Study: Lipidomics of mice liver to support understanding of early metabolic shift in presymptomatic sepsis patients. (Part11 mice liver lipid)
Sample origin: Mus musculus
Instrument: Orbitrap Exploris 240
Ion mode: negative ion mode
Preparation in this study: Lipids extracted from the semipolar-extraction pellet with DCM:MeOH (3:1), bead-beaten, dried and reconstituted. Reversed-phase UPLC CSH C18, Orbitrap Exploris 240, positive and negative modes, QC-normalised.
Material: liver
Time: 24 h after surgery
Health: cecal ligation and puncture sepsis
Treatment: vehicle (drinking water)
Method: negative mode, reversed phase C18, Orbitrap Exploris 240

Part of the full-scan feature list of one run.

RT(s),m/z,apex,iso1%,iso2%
395,356.923,9.7e4,-,-
395,456.862,9.5e4,-,-
395,289.938,9.8e4,-,-
396,215.868,2.3e5,-,-
396,225.897,1.4e5,-,-
396,257.819,9.2e4,-,-
397,239.949,1.6e5,-,-
397,590.197,1.4e5,-,-
397,502.137,1.3e5,-,-
397,217.865,1.3e5,-,-
397,229.921,1.1e5,-,-
397,212.911,9.7e4,-,-
397,887.671,1.4e5,50,-
397,856.532,1.1e5,32,-
397,232.915,9.3e4,-,-
397,305.917,7.7e4,-,-
398,590.333,3.1e5,-,-
398,571.192,2.6e5,24,29
398,248.960,1.8e5,-,-
398,544.194,1.2e5,-,-
398,248.849,1.2e5,-,-
398,246.852,1.0e5,-,-
398,498.848,8.6e4,-,-
398,624.206,8.0e4,-,-
398,300.902,7.9e4,-,-
398,610.254,7.7e4,-,-
399,569.195,3.5e5,-,-
399,600.225,1.9e5,40,56
399,551.186,1.8e5,-,-
399,343.994,1.6e5,-,-
399,226.966,1.2e5,-,-
399,485.272,8.3e4,-,-
399,250.847,8.2e4,-,-
399,514.275,7.7e4,-,-
399,597.304,2.8e5,-,-
399,421.226,1.8e5,25,-
399,563.334,1.5e5,37,25
399,931.678,1.4e5,55,24
399,274.960,1.0e5,-,-
399,545.346,9.1e4,33,-
399,246.965,8.4e4,-,-
401,598.307,9.9e4,-,-
402,945.511,1.9e5,49,-
402,883.539,1.6e5,54,31
402,721.411,1.3e5,-,-
402,799.527,9.9e4,-,-
402,805.524,8.4e4,51,-
402,1013.494,8.2e4,-,-
403,877.523,3.0e5,56,17
403,737.536,1.7e5,-,-
403,313.078,1.6e5,-,-
403,254.957,9.1e4,-,-
403,300.013,8.3e4,-,-
404,1039.484,1.1e5,-,-
404,993.491,8.5e4,-,-
405,1037.493,1.5e5,-,-
405,1056.538,1.2e5,-,-
405,257.955,8.9e4,-,-
405,988.474,8.3e4,-,-
405,445.238,7.8e4,-,-
405,727.107,3.6e5,-,-
405,939.161,3.4e5,89,81
405,712.492,3.2e5,50,-
405,863.537,1.3e5,-,-
406,203.087,4.5e5,-,-
406,728.108,2.7e5,-,-
406,729.106,2.3e5,51,-
406,201.071,2.1e5,-,-
406,203.074,1.8e5,-,-
406,879.214,1.5e5,63,-
406,1109.473,1.1e5,-,-
406,834.529,1.0e5,-,-
407,491.359,3.6e5,-,-
407,1012.534,2.5e5,64,-
407,790.539,2.4e5,41,-
407,249.978,2.2e5,-,-
407,971.496,1.8e5,-,-
407,921.556,1.8e5,-,-
407,212.644,1.2e5,-,-
407,507.294,7.8e4,-,-
407,934.521,4.3e5,81,-
407,965.543,2.9e5,42,-
407,1110.476,2.9e5,59,-
407,988.541,1.6e5,-,-
407,878.216,1.5e5,-,-
407,1080.522,1.3e5,50,-
407,522.195,1.3e5,-,-
407,1179.466,1.1e5,-,-
407,227.494,1.0e5,-,-
407,922.490,9.6e4,-,-
407,1066.484,9.2e4,-,-
408,806.494,2.7e5,57,-
408,998.494,1.8e5,65,61
408,1094.499,9.1e4,-,-
408,1070.494,8.0e4,-,-
408,984.540,2.5e5,74,-
408,492.362,1.7e5,-,-
408,1004.489,1.2e5,-,-
408,535.289,7.9e4,-,-
409,964.540,3.9e5,-,-
